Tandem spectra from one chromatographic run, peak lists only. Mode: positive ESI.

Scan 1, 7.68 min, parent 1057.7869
511.3457 (173), 528.5113 (39), 529.3486 (999), 530.3121 (24), 543.3499 (70), 632.3947 (303)

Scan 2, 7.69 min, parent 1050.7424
104.1066 (574), 124.9995 (25), 184.0729 (999), 258.1093 (31), 504.3438 (97), 511.3878 (109), 522.3541 (622), 529.3983 (611)

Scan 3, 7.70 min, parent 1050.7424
504.3400 (166), 511.3768 (186), 522.3096 (977), 523.2782 (22), 528.5030 (40), 529.3631 (999), 536.3548 (74), 543.4059 (62), 625.4352 (305), 632.4722 (305), 991.6715 (22)

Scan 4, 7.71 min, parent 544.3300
104.1067 (442), 146.9816 (34), 485.2628 (999), 544.3364 (294)

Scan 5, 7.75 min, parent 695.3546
184.0861 (409), 389.1699 (194), 439.2617 (176), 497.3782 (282), 511.3419 (147), 512.4081 (94), 551.5433 (75), 613.0648 (55), 635.3495 (120), 637.3135 (999), 656.9567 (325), 663.3110 (249), 676.5612 (546), 677.6929 (331), 686.9399 (206)

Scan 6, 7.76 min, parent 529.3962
104.1067 (403), 105.1099 (85), 184.0730 (999), 185.0766 (232), 258.1100 (21), 347.3368 (26), 512.3911 (112)

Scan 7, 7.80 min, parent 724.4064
98.9830 (47), 107.9699 (51), 184.0728 (131), 200.0872 (41), 235.2994 (59), 294.9356 (47), 310.0732 (44), 318.8311 (52), 420.3174 (48), 450.8840 (51), 456.2477 (49), 469.0938 (191), 525.1652 (165), 526.1625 (108), 527.1641 (67), 581.2405 (999), 637.3018 (476)

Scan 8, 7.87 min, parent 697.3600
637.2004 (999), 638.1040 (101), 639.3637 (22), 659.2617 (56)

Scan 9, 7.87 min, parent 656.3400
124.1186 (181), 184.0733 (999), 185.0757 (194), 197.9268 (166), 275.0824 (189), 336.1769 (185), 352.8500 (175), 380.2674 (171), 389.3122 (187), 406.7027 (162), 413.0298 (211), 461.2500 (167), 469.0868 (570), 473.3217 (701), 509.1124 (239), 525.1578 (687), 526.1485 (247), 539.5607 (194), 565.5182 (166), 583.2460 (431), 597.3138 (283), 611.3024 (186)

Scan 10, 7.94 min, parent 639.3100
337.0232 (20), 338.0262 (25), 359.2165 (40), 393.0856 (42), 394.0892 (75), 395.0906 (69), 471.1222 (22), 526.1829 (131), 527.1847 (265), 582.2448 (229), 583.2477 (999), 639.3111 (175)

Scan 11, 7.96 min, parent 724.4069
184.1187 (126), 272.8790 (85), 451.2336 (156), 452.7085 (132), 523.8177 (248), 590.5108 (316), 610.7544 (90), 621.1290 (145), 626.4956 (162), 637.3438 (999), 638.6351 (333), 639.6869 (440), 642.3684 (317), 664.4000 (404), 665.4405 (177), 687.7347 (130), 691.1268 (84), 692.4583 (104), 694.3357 (91), 705.7513 (223), 706.5507 (513), 707.5168 (395)

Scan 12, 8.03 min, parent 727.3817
184.0724 (34), 313.1184 (41), 369.1819 (301), 557.2060 (174), 613.2677 (769), 614.2733 (80), 669.3300 (999), 670.3344 (119), 727.3872 (41)

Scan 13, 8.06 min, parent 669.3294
181.0259 (150), 189.0310 (26), 227.0468 (24), 245.0936 (68), 283.1090 (108), 313.1198 (263), 339.1716 (29), 353.1873 (25), 369.1823 (943), 383.1978 (34), 501.1442 (34), 557.2054 (518), 613.2684 (999), 669.3310 (475)

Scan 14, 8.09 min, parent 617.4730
335.1649 (32), 337.1662 (999), 338.1640 (42), 339.1631 (333), 532.2847 (23), 599.4374 (56)

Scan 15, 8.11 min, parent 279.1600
95.0665 (95), 109.0601 (78), 123.0430 (73), 137.0397 (130), 148.9997 (282), 151.0928 (108), 161.1466 (47), 163.1277 (45), 165.1666 (65), 173.0917 (39), 177.1573 (57), 179.1163 (54), 181.1281 (54), 187.1775 (43), 195.1264 (110), 203.8368 (62), 205.0365 (999), 209.1352 (105), 219.1825 (37), 223.1428 (89), 243.2258 (253), 261.2506 (443)

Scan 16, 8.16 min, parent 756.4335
93.9695 (23), 119.0085 (26), 133.0854 (61), 181.0269 (37), 184.0726 (42), 226.8209 (23), 251.0292 (23), 267.1643 (23), 287.2644 (23), 313.1200 (55), 325.3609 (26), 327.2643 (25), 339.1835 (24), 344.2792 (25), 369.1818 (439), 400.6767 (28), 467.2755 (24), 557.2057 (245), 613.2681 (869), 669.3314 (999)

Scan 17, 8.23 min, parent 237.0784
89.0819 (59), 104.0598 (999), 107.1336 (101), 109.1130 (36), 119.1404 (60), 135.0029 (65), 149.9433 (40), 151.8212 (30), 153.0967 (79), 158.8741 (50), 163.1455 (132), 169.1983 (39), 171.1136 (98), 177.0917 (143), 179.2332 (36), 180.0782 (254), 192.9885 (70), 199.1215 (28), 205.1306 (140), 207.2371 (53), 217.1092 (72), 218.1512 (110)

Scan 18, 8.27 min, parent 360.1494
136.0734 (50), 147.1337 (25), 299.9775 (51), 341.6537 (74), 343.2331 (999), 343.8920 (50)

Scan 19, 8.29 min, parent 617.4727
335.1947 (38), 337.1994 (999), 338.2254 (52), 339.2191 (693), 532.2696 (63), 599.3644 (120), 600.4106 (26)

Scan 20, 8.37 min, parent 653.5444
105.1380 (118), 145.8774 (110), 184.0728 (999), 185.0764 (394), 186.0764 (143), 187.1800 (120), 208.9570 (98), 240.2806 (153), 361.8169 (121), 373.1523 (182), 373.1916 (645), 375.1839 (273), 381.6891 (124), 476.0583 (113), 511.2686 (233), 563.0510 (142), 617.4725 (128), 617.7261 (127), 618.8090 (105), 621.4432 (199), 635.4662 (176), 643.1026 (120)

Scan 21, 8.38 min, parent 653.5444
183.9932 (523), 185.0644 (192), 186.9861 (118), 372.0568 (164), 373.2134 (999), 375.2165 (119), 431.3118 (137), 495.2648 (125), 521.6202 (151), 525.4598 (128), 533.2413 (166), 569.3459 (162), 593.4433 (484), 594.3604 (118), 595.5416 (710), 597.3605 (232), 610.5160 (158), 617.5408 (230), 618.6391 (154), 621.4488 (372), 635.5786 (768), 636.3698 (758)

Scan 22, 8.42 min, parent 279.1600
81.1119 (70), 95.0998 (84), 109.0237 (86), 123.0935 (77), 137.0040 (91), 146.9578 (30), 148.9656 (314), 151.0691 (90), 161.1513 (41), 165.2103 (45), 167.1109 (40), 173.1241 (44), 177.1600 (34), 181.0298 (47), 191.1424 (29), 195.2084 (61), 205.0135 (999), 209.1897 (84), 223.1454 (78), 237.1176 (28), 243.1703 (186), 261.2230 (304)

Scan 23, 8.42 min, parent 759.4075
164.9200 (117), 184.0730 (88), 189.0305 (36), 241.0620 (95), 245.0932 (162), 283.2626 (28), 301.1577 (31), 371.1972 (32), 401.2078 (999), 639.4559 (44), 677.4024 (88), 701.3551 (145)

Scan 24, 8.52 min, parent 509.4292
104.0536 (24), 123.0209 (36), 154.0405 (299), 356.2059 (999), 357.2761 (24), 448.2073 (33), 449.2964 (29), 466.2607 (26), 473.3496 (23), 478.4201 (309), 491.3579 (97)

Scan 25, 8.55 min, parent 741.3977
128.9533 (71), 164.9202 (171), 170.0556 (343), 171.1370 (122), 184.0721 (148), 216.1206 (61), 219.1736 (999), 220.1774 (530), 227.2000 (110), 303.1657 (274), 304.1701 (231), 309.2788 (78), 446.3162 (63), 466.0467 (59), 521.3314 (500), 522.3347 (837), 523.3366 (183), 627.2766 (163), 628.0131 (71), 656.4211 (238), 681.4352 (115), 683.3481 (327)

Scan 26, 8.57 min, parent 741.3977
170.0383 (64), 219.2328 (117), 220.2057 (52), 303.1138 (48), 304.0494 (59), 310.3124 (31), 389.1853 (37), 521.3080 (165), 522.3003 (423), 523.4141 (165), 621.3416 (95), 623.0355 (33), 656.2938 (233), 659.3891 (50), 681.2574 (195), 683.2842 (999), 684.3087 (41), 697.4463 (46), 709.4088 (41), 722.7336 (39), 723.5399 (79), 724.5285 (101)

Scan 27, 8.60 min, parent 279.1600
81.0555 (58), 83.0837 (21), 95.0261 (86), 109.1271 (67), 123.0437 (85), 137.0210 (91), 148.9356 (281), 151.0318 (67), 165.0614 (51), 166.9169 (20), 173.1456 (27), 179.0869 (38), 181.1836 (36), 191.1448 (46), 195.0910 (73), 197.1241 (21), 205.0237 (999), 209.0816 (110), 223.0935 (74), 243.2146 (138), 261.2078 (264)

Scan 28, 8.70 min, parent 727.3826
417.2471 (76), 446.2819 (75), 471.1660 (144), 546.3154 (140), 573.3873 (85), 583.2109 (124), 613.2315 (116), 629.3079 (213), 639.3967 (776), 640.3481 (793), 642.4012 (249), 645.4958 (181), 667.2172 (458), 668.5776 (197), 669.3133 (999), 689.3597 (76), 691.2759 (184), 695.6282 (84), 701.3660 (82), 708.4999 (95), 709.3629 (468), 718.5311 (146)

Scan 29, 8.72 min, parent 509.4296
123.0596 (23), 154.0423 (291), 198.0808 (44), 356.2308 (999), 357.3054 (22), 449.2299 (38), 477.2333 (23), 478.4010 (285), 491.3536 (105)

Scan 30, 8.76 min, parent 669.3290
181.0257 (182), 189.0309 (27), 227.0464 (29), 245.0932 (81), 283.1087 (132), 313.1194 (299), 339.1710 (33), 353.1870 (30), 369.1819 (999), 383.1972 (35), 501.1427 (34), 557.2049 (547), 613.2678 (989), 669.3301 (453)

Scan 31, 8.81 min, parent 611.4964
184.1050 (145), 317.1948 (178), 355.0989 (220), 417.4094 (155), 418.3733 (708), 473.4966 (132), 524.3483 (117), 525.5087 (358), 526.3916 (141), 550.4340 (109), 551.3671 (239), 552.5936 (136), 553.3224 (272), 555.1956 (199), 558.3811 (443), 567.3569 (110), 575.2010 (244), 579.3947 (727), 593.3544 (999), 594.3063 (383), 595.1990 (119), 602.1746 (100)

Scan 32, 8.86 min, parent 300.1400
105.9610 (98), 112.1155 (50), 138.9662 (50), 143.9933 (288), 149.1926 (33), 151.0060 (142), 156.9973 (63), 158.9915 (46), 161.1676 (41), 198.1638 (24), 199.9900 (51), 239.1697 (293), 240.1751 (116), 241.0051 (148), 246.2618 (75), 258.1462 (92), 264.3011 (875), 272.1649 (186), 282.2890 (684), 283.2421 (999)

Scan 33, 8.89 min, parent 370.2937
81.0860 (92), 98.0963 (56), 119.0598 (22), 123.0396 (822), 147.1774 (18), 154.1012 (326), 161.1406 (35), 189.2153 (22), 199.0890 (314), 203.2215 (19), 217.1477 (52), 229.1208 (24), 243.2004 (51), 258.3245 (22), 260.2974 (17), 287.2952 (19), 311.3697 (62), 328.3951 (20), 339.2649 (85), 352.3807 (31), 370.2985 (999)

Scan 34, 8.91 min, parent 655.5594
91.8866 (175), 94.1139 (138), 104.1062 (238), 112.8880 (139), 141.1088 (141), 142.8787 (165), 184.0727 (754), 198.2183 (172), 253.7323 (195), 264.0291 (166), 373.1665 (235), 375.1825 (910), 393.0816 (170), 524.3690 (999), 597.4102 (259)

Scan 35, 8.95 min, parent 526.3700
104.1066 (389), 105.1099 (124), 184.0730 (999), 185.0765 (359), 186.0773 (238), 343.3114 (22), 507.3632 (25), 508.3657 (120), 526.3763 (298)

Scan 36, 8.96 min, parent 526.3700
183.9928 (368), 185.0240 (149), 186.0132 (79), 506.3940 (43), 507.3133 (528), 508.3221 (999)

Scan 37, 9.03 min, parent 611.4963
355.0911 (23), 356.1132 (51), 417.3635 (322), 418.3454 (999), 433.4141 (21), 442.4254 (29), 473.3145 (26), 548.3958 (21), 553.6426 (32), 558.2891 (749), 567.2623 (34), 576.5188 (21), 579.4972 (48), 592.4900 (28), 593.3591 (84), 594.3710 (137), 595.2148 (23)

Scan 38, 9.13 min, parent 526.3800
104.1067 (389), 105.1099 (117), 167.9790 (25), 184.0731 (999), 185.0767 (350), 186.0774 (257), 343.3096 (25), 465.2356 (104), 508.3664 (123), 526.3768 (328)

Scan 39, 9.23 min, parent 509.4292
122.9975 (32), 154.0431 (307), 356.2294 (999), 357.2941 (31), 449.4198 (30), 478.3270 (265), 491.4125 (89)

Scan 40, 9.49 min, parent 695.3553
183.9385 (178), 277.1793 (61), 318.7988 (57), 453.1737 (53), 471.1506 (91), 552.4315 (70), 575.3285 (92), 595.0303 (58), 597.3530 (74), 610.1553 (68), 612.9510 (62), 621.1452 (93), 632.2971 (59), 635.3390 (252), 637.3033 (999), 638.2722 (69), 641.1981 (60), 660.1470 (66), 663.4180 (125), 676.3896 (73), 677.2972 (182), 678.1883 (115)

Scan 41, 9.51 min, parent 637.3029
183.9613 (99), 200.0593 (48), 307.0195 (24), 336.9521 (120), 355.0425 (24), 356.1728 (46), 363.1827 (31), 392.9966 (397), 413.0386 (50), 449.1133 (33), 469.0398 (102), 525.1128 (160), 579.2426 (32), 581.1420 (999), 581.9463 (23), 619.2162 (28)

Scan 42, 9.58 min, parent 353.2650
118.8411 (90), 121.1091 (301), 143.0083 (100), 171.0360 (213), 172.1041 (302), 173.0159 (122), 177.0645 (79), 193.2229 (125), 201.0472 (122), 219.0931 (415), 220.1909 (253), 221.0612 (270), 230.2009 (106), 253.2076 (87), 271.1411 (82), 293.0338 (131), 295.0869 (306), 296.1588 (273), 335.3997 (999), 336.2111 (94), 337.6990 (337), 339.0635 (131)

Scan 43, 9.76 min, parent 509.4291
123.0475 (30), 154.0493 (303), 180.9858 (24), 240.0731 (23), 356.2419 (999), 357.2867 (28), 449.2872 (35), 451.2678 (30), 459.3773 (25), 478.3341 (277), 479.3560 (33), 491.3615 (139)

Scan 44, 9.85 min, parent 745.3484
128.9539 (74), 133.0854 (131), 164.9192 (85), 184.0729 (999), 223.2650 (69), 226.8587 (54), 387.1481 (96), 508.2789 (70), 527.3350 (49), 561.4127 (224), 562.4083 (228), 575.1750 (109), 611.8831 (64), 631.2343 (367), 663.4647 (67), 685.4390 (81), 686.4417 (86), 687.2957 (335)

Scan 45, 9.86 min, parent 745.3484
184.0060 (99), 358.3074 (22), 568.5380 (21), 595.3384 (22), 622.4630 (20), 625.3480 (44), 647.4573 (48), 656.3046 (34), 659.5070 (25), 660.3306 (90), 663.3794 (97), 685.3013 (258), 686.4913 (175), 687.2996 (999), 701.2238 (45), 709.4460 (31), 713.6353 (25), 726.9402 (86), 727.5604 (272), 728.6436 (123)

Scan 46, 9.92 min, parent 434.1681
237.0502 (350), 385.0670 (999), 415.2685 (22), 416.4148 (62), 417.1443 (162)

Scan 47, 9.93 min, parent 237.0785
87.0415 (46), 104.1309 (999), 105.1166 (48), 122.0074 (34), 123.0848 (44), 133.1643 (35), 140.1096 (53), 149.1690 (40), 159.8762 (60), 163.2019 (98), 164.0983 (54), 171.2119 (62), 172.1975 (53), 179.1943 (55), 187.0847 (39), 188.1024 (118), 191.2238 (34), 195.7671 (127), 209.1651 (27), 218.1517 (202), 219.2616 (430), 223.1489 (74)

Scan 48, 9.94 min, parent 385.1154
147.0653 (37), 149.0445 (81), 163.0601 (999), 181.0707 (128), 237.0789 (52), 281.0505 (289), 297.0452 (41), 299.0609 (116), 385.1163 (39)

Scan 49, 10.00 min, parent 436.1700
163.0598 (180), 165.0565 (86), 207.0627 (20), 237.0789 (882), 238.0795 (325), 239.0753 (999), 313.0964 (23), 353.0419 (20), 387.1152 (48)

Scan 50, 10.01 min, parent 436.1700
237.0254 (116), 238.0841 (54), 239.0145 (186), 386.2335 (79), 387.0884 (999), 417.4980 (34), 418.9619 (244)

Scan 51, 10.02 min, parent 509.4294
123.0864 (39), 154.0317 (277), 356.2218 (999), 357.3260 (40), 395.2522 (25), 424.6841 (23), 449.2723 (98), 478.2993 (309), 479.2630 (31), 490.5899 (22), 491.3247 (84), 492.1046 (27)

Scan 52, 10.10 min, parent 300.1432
129.0213 (18), 141.0890 (15), 169.2080 (19), 200.2086 (57), 209.1479 (20), 212.1638 (36), 214.9319 (29), 227.1342 (63), 242.0212 (27), 264.3137 (101), 282.2972 (419), 283.3196 (298), 284.2540 (44), 300.1397 (999)

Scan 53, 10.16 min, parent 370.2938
95.0825 (28), 98.0787 (128), 121.0382 (24), 123.0102 (999), 135.0866 (31), 148.9670 (35), 154.0611 (324), 161.1330 (26), 162.0874 (20), 175.1877 (27), 187.1711 (25), 199.0209 (227), 203.1103 (23), 216.9877 (88), 233.1981 (21), 311.2523 (69), 324.3450 (21), 339.3251 (56), 352.2675 (23)

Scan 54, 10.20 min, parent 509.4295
123.0935 (23), 154.1570 (273), 356.2476 (999), 357.2241 (37), 395.4160 (50), 449.2697 (56), 459.3464 (25), 478.3863 (267), 490.7716 (34), 491.4867 (173)

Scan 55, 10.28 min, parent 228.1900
109.1311 (38), 111.0531 (32), 127.1023 (25), 129.0201 (22), 151.1864 (25), 155.0440 (21), 175.0950 (428), 182.1857 (26), 193.0825 (999), 211.1758 (649)

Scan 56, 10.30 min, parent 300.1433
123.1053 (142), 123.9910 (108), 148.1000 (40), 151.0232 (215), 159.9950 (52), 171.1022 (311), 185.1593 (167), 215.1582 (292), 218.9385 (90), 230.1115 (184), 240.9427 (481), 245.1924 (232), 255.1765 (225), 257.3228 (80), 258.1469 (210), 264.1045 (239), 268.2092 (229), 282.2691 (999), 283.1365 (983)

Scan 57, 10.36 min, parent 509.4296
123.1247 (22), 154.0870 (153), 356.2961 (618), 357.2749 (30), 449.2873 (19), 473.4866 (13), 477.3861 (27), 478.4530 (184), 491.4232 (75), 509.4341 (999)

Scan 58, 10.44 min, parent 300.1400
118.0979 (124), 147.1263 (80), 164.0921 (121), 176.1206 (64), 200.1711 (273), 201.1843 (92), 229.1100 (219), 238.0959 (97), 240.1590 (264), 242.0744 (353), 253.1566 (70), 254.1978 (54), 255.2876 (60), 259.0391 (107), 282.2979 (875), 283.3281 (999)

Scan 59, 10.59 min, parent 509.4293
123.0131 (37), 154.0213 (257), 356.2090 (999), 357.3868 (68), 393.1244 (25), 449.2722 (22), 477.3408 (38), 478.3948 (248), 479.3316 (21), 491.2788 (167)

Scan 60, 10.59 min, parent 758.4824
164.9202 (204), 184.0729 (999), 219.1783 (62), 341.1107 (68), 385.2740 (87), 411.2775 (67), 411.7001 (57), 443.1152 (59), 464.9770 (74), 495.0519 (79), 505.2314 (82), 511.3904 (61), 575.4236 (180), 646.2263 (65), 699.9213 (166), 700.9300 (99)

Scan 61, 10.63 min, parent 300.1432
92.9632 (113), 97.0906 (36), 106.1444 (225), 108.0368 (51), 132.1201 (231), 145.0231 (150), 162.0079 (96), 189.2339 (227), 190.0867 (39), 193.1882 (126), 198.2415 (120), 244.2824 (258), 258.2450 (112), 265.2019 (127), 266.0067 (44), 268.3336 (76), 282.3492 (453), 283.1978 (999)

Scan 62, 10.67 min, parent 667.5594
94.9891 (864), 184.0714 (959), 243.0042 (868), 252.9569 (999), 341.2738 (954), 354.1802 (696), 457.8848 (886), 470.5006 (912), 495.7180 (973), 502.2681 (930), 629.4510 (735), 629.6615 (928)

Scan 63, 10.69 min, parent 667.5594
145.0363 (400), 329.2108 (237), 337.3056 (243), 346.0179 (240), 402.4190 (476), 411.3948 (213), 521.1925 (218), 526.4675 (220), 547.2600 (302), 548.5525 (312), 550.1932 (258), 551.1519 (237), 582.0906 (352), 585.3149 (624), 591.5433 (388), 607.3732 (811), 608.1396 (437), 609.3566 (660), 611.2579 (276), 635.4065 (415), 649.4223 (859), 650.5338 (999)

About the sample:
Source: Homo sapiens
Instrument: LTQ Velos ETD
Material: blood plasma
Method: LC-MS/MS lipidomics, positive mode
Clinical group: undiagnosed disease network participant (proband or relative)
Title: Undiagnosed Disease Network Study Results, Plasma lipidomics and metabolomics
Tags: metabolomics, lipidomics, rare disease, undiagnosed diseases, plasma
